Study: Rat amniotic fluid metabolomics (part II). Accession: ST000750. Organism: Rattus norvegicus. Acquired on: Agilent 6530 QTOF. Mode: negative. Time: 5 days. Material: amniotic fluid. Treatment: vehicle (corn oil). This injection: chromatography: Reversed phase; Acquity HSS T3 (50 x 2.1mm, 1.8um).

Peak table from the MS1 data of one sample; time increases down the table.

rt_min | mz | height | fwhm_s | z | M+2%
26.28 | 268.858 | 1.1e3 | 13 | - | -
26.29 | 207.920 | 1.2e3 | 5 | - | -
26.29 | 260.898 | 1.6e3 | 5 | - | -
26.30 | 232.912 | 1.5e3 | 6 | - | -
26.31 | 149.993 | 9.2e2 | 7 | - | -
26.31 | 289.834 | 9.2e2 | 8 | - | -
26.34 | 193.857 | 2.8e3 | 116 | - | -
26.34 | 248.965 | 1.4e3 | 19 | - | -
26.34 | 961.619 | 1.3e3 | 7 | 1 | 29
26.35 | 821.632 | 2.4e3 | 7 | 1 | -
26.35 | 899.648 | 2.4e3 | 7 | 1 | -
26.35 | 291.787 | 1.1e3 | 16 | - | -
26.35 | 967.635 | 1.1e3 | 9 | 1 | -
26.37 | 917.609 | 1.3e3 | 7 | - | -
26.37 | 158.891 | 1.0e3 | 8 | - | -
26.39 | 174.878 | 9.1e2 | 7 | - | -
26.41 | 232.915 | 1.3e3 | 13 | - | -
26.41 | 215.873 | 9.6e2 | 19 | - | -
26.41 | 570.848 | 9.6e2 | 5 | - | -
26.43 | 201.887 | 3.0e3 | 20 | - | -
26.43 | 233.859 | 9.1e2 | 10 | - | -
26.44 | 165.895 | 2.4e3 | 156 | - | -
26.44 | 132.869 | 2.4e3 | 44 | - | -
26.44 | 155.866 | 1.6e3 | 86 | - | -
26.44 | 195.849 | 1.4e3 | 19 | - | -
26.45 | 195.812 | 2.0e3 | 18 | - | -
26.46 | 171.139 | 1.2e3 | 31 | - | -
26.46 | 994.649 | 9.6e2 | 8 | - | -
26.46 | 167.837 | 9.3e2 | 15 | - | -
26.47 | 173.928 | 4.3e3 | 24 | - | -
26.47 | 207.923 | 1.6e3 | 16 | - | -
26.47 | 199.805 | 1.2e3 | 20 | - | -
26.47 | 184.907 | 1.1e3 | 8 | - | -
26.47 | 151.915 | 1.0e3 | 13 | - | -
26.48 | 926.665 | 2.4e3 | 8 | 1 | -
26.48 | 197.808 | 2.4e3 | 20 | - | -
26.48 | 917.629 | 1.1e3 | 7 | 1 | -
26.49 | 138.894 | 1.6e3 | 22 | - | -
26.49 | 352.917 | 1.1e3 | 32 | - | -
26.49 | 192.831 | 9.8e2 | 12 | - | -
26.49 | 289.918 | 9.5e2 | 8 | - | -
26.49 | 847.647 | 4.0e3 | 8 | 1 | 52
26.49 | 943.620 | 2.1e3 | 8 | 1 | -
26.49 | 149.919 | 1.8e3 | 98 | - | -
26.49 | 203.885 | 1.8e3 | 123 | - | -
26.49 | 130.878 | 1.5e3 | 36 | - | -
26.49 | 159.947 | 1.4e3 | 25 | - | -
26.50 | 987.633 | 2.1e3 | 8 | 1 | 26
26.50 | 993.648 | 1.8e3 | 9 | - | -
26.50 | 192.927 | 1.5e3 | 10 | - | -
26.50 | 115.954 | 1.2e3 | 33 | - | -
26.51 | 680.575 | 3.1e3 | 6 | 1 | 50
26.51 | 690.604 | 1.2e3 | 6 | 1 | -
26.51 | 172.870 | 1.2e3 | 61 | - | -
26.51 | 271.837 | 1.1e3 | 42 | - | -
26.52 | 915.634 | 1.5e3 | 9 | - | -
26.52 | 169.834 | 1.2e3 | 22 | - | -
26.53 | 132.873 | 1.9e3 | 4 | - | -
26.54 | 260.902 | 1.6e3 | 89 | - | -
26.54 | 207.922 | 1.2e3 | 47 | - | -
26.54 | 270.849 | 8.8e2 | 6 | - | -
26.54 | 195.811 | 1.9e3 | 7 | - | -
26.57 | 158.891 | 9.9e2 | 9 | - | -
26.59 | 189.915 | 1.2e3 | 7 | - | -
26.59 | 629.491 | 1.1e3 | 6 | - | -
26.59 | 268.856 | 1.1e3 | 5 | - | -
26.60 | 190.903 | 1.1e3 | 6 | - | -
26.61 | 201.883 | 2.8e3 | 15 | - | -
26.62 | 269.839 | 1.2e3 | 36 | - | -
26.62 | 270.855 | 1.1e3 | 7 | - | -
26.62 | 117.025 | 9.1e2 | 224 | - | -
26.64 | 339.200 | 4.1e3 | 86 | - | -
26.64 | 248.964 | 1.5e3 | 6 | - | -
26.64 | 232.913 | 1.4e3 | 32 | - | -
26.64 | 184.907 | 1.2e3 | 10 | - | -
26.64 | 268.854 | 1.1e3 | 3 | - | -
26.65 | 180.973 | 9.9e2 | 55 | - | -
26.65 | 251.842 | 9.8e2 | 34 | - | -
26.66 | 218.959 | 1.3e3 | 13 | - | -
26.66 | 300.901 | 9.3e2 | 17 | - | -
26.69 | 195.812 | 1.2e3 | 18 | - | -
26.69 | 222.842 | 9.3e2 | 4 | - | -
26.69 | 159.945 | 9.2e2 | 5 | - | -
26.70 | 158.891 | 1.1e3 | 5 | - | -
26.72 | 289.832 | 1.3e3 | 33 | - | -
26.73 | 379.268 | 1.3e3 | 44 | 1 | -
26.75 | 259.872 | 1.9e3 | 104 | - | -
26.75 | 248.967 | 1.3e3 | 9 | - | -
26.75 | 245.893 | 1.3e3 | 51 | - | -
26.75 | 508.873 | 1.1e3 | 20 | - | -
26.78 | 138.896 | 1.2e3 | 8 | - | -
26.78 | 184.909 | 9.2e2 | 7 | - | -
26.79 | 130.877 | 9.9e2 | 7 | - | -
26.79 | 174.879 | 9.9e2 | 6 | - | -
26.80 | 198.864 | 9.4e2 | 20 | - | -
26.82 | 249.844 | 1.9e3 | 55 | - | -
26.84 | 197.813 | 1.2e3 | 5 | - | -
26.86 | 340.202 | 1.0e3 | 18 | - | -
26.86 | 192.832 | 9.5e2 | 10 | - | -
26.87 | 222.847 | 9.8e2 | 11 | - | -
26.88 | 199.851 | 2.4e3 | 88 | - | -
26.88 | 268.856 | 9.9e2 | 8 | - | -
26.89 | 352.915 | 8.9e2 | 6 | - | -
26.89 | 310.930 | 1.7e3 | 57 | - | -
26.89 | 679.507 | 1.3e3 | 6 | 1 | 44
26.89 | 190.906 | 9.5e2 | 10 | - | -
26.90 | 465.305 | 1.6e3 | 58 | - | -
26.90 | 231.870 | 1.4e3 | 25 | - | -
26.92 | 184.905 | 9.5e2 | 4 | - | -
26.92 | 833.678 | 9.5e2 | 4 | - | -
26.96 | 246.888 | 1.2e3 | 14 | - | -
26.98 | 293.783 | 1.1e3 | 36 | - | -
26.98 | 190.904 | 1.1e3 | 5 | - | -
26.98 | 189.913 | 1.0e3 | 15 | - | -
26.99 | 352.918 | 9.9e2 | 15 | - | -
26.99 | 162.933 | 9.4e2 | 35 | - | -
27.00 | 225.800 | 1.2e3 | 16 | - | -
27.00 | 227.200 | 1.1e3 | 36 | - | -
27.00 | 215.872 | 1.0e3 | 7 | - | -
27.00 | 248.964 | 1.3e3 | 5 | - | -
27.00 | 222.842 | 1.1e3 | 11 | - | -
27.01 | 219.836 | 1.4e3 | 32 | - | -
27.01 | 158.895 | 1.0e3 | 9 | - | -
27.01 | 778.569 | 8.9e2 | 6 | 1 | -
27.03 | 169.835 | 9.0e2 | 26 | - | -
27.04 | 845.676 | 2.4e3 | 8 | 1 | 23
27.04 | 270.852 | 9.3e2 | 9 | - | -
27.05 | 130.878 | 9.7e2 | 19 | - | -
27.05 | 195.851 | 9.2e2 | 3 | - | -
27.05 | 251.845 | 8.9e2 | 5 | - | -
27.06 | 859.692 | 1.7e3 | 9 | 1 | -
27.06 | 369.239 | 1.0e3 | 46 | - | -
27.07 | 231.870 | 1.7e3 | 14 | - | -
27.07 | 246.887 | 1.1e3 | 6 | - | -
27.07 | 174.880 | 1.0e3 | 6 | - | -
27.07 | 159.947 | 9.0e2 | 39 | - | -
27.08 | 195.812 | 9.8e2 | 7 | - | -
27.08 | 352.918 | 9.1e2 | 15 | - | -
27.09 | 289.831 | 1.1e3 | 8 | - | -
27.09 | 368.888 | 9.2e2 | 26 | - | -
27.11 | 189.915 | 1.2e3 | 17 | - | -
27.11 | 271.838 | 9.4e2 | 26 | - | -
27.11 | 268.862 | 9.3e2 | 4 | - | -
27.12 | 248.966 | 1.4e3 | 34 | - | -
27.14 | 287.836 | 1.8e3 | 40 | - | -
27.14 | 291.784 | 9.4e2 | 11 | - | -
27.14 | 184.857 | 8.8e2 | 21 | - | -
27.15 | 270.855 | 9.1e2 | 5 | - | -
27.15 | 201.878 | 2.1e3 | 4 | - | -
27.18 | 944.640 | 1.1e3 | 6 | - | -
27.19 | 856.689 | 2.0e3 | 8 | - | -
27.19 | 158.892 | 1.5e3 | 81 | - | -
27.20 | 846.663 | 2.4e3 | 8 | 1 | 50
27.20 | 298.860 | 1.3e3 | 48 | - | -
27.20 | 328.889 | 9.8e2 | 33 | - | -
27.20 | 942.635 | 3.0e3 | 7 | 1 | -
27.21 | 268.856 | 1.2e3 | 21 | - | -
27.22 | 248.963 | 1.3e3 | 6 | - | -
27.23 | 857.697 | 1.3e3 | 3 | 1 | -
27.23 | 222.842 | 1.3e3 | 11 | - | -
27.23 | 291.789 | 9.6e2 | 15 | - | -
27.24 | 246.888 | 1.3e3 | 12 | - | -
27.26 | 245.892 | 1.2e3 | 19 | - | -
27.26 | 198.864 | 1.0e3 | 34 | - | -
27.27 | 184.906 | 1.1e3 | 7 | - | -
27.29 | 289.830 | 1.0e3 | 8 | - | -
27.29 | 300.902 | 9.3e2 | 10 | 3 | -
27.30 | 173.930 | 2.4e3 | 5 | - | -
27.30 | 128.882 | 1.2e3 | 8 | - | -
27.30 | 278.897 | 9.2e2 | 8 | - | -
27.30 | 260.900 | 1.5e3 | 14 | - | -
27.30 | 180.973 | 9.0e2 | 17 | - | -
27.32 | 225.800 | 9.4e2 | 20 | - | -
27.33 | 304.913 | 1.8e3 | 78 | - | -
27.33 | 346.899 | 1.0e3 | 32 | - | -
27.33 | 190.906 | 9.6e2 | 4 | - | -
27.34 | 752.552 | 2.7e3 | 7 | 1 | 26
27.34 | 967.004 | 9.2e2 | 33 | - | -
27.35 | 285.877 | 1.6e3 | 12 | - | -
27.35 | 222.844 | 1.4e3 | 8 | - | -
27.35 | 508.874 | 9.7e2 | 43 | - | -
27.36 | 656.575 | 1.5e3 | 7 | 1 | 51
27.36 | 666.605 | 1.4e3 | 7 | 1 | -
27.36 | 195.851 | 9.6e2 | 10 | - | -
27.38 | 231.870 | 1.7e3 | 35 | - | -
27.40 | 218.960 | 1.4e3 | 41 | - | -
27.44 | 249.842 | 1.7e3 | 5 | - | -
27.44 | 482.874 | 1.0e3 | 67 | - | -
27.46 | 287.836 | 1.6e3 | 73 | - | -
27.47 | 197.809 | 1.0e3 | 29 | - | -
27.47 | 190.906 | 8.8e2 | 4 | - | -
27.48 | 219.835 | 1.1e3 | 15 | - | -
27.49 | 218.959 | 1.5e3 | 24 | - | -
27.49 | 414.888 | 1.2e3 | 60 | - | -
27.49 | 289.832 | 1.0e3 | 30 | - | -
27.49 | 440.891 | 9.6e2 | 8 | - | -
27.49 | 180.972 | 8.8e2 | 3 | - | -
27.50 | 165.896 | 1.4e3 | 12 | - | -
27.50 | 298.863 | 1.0e3 | 6 | - | -
27.52 | 232.910 | 1.3e3 | 9 | - | -
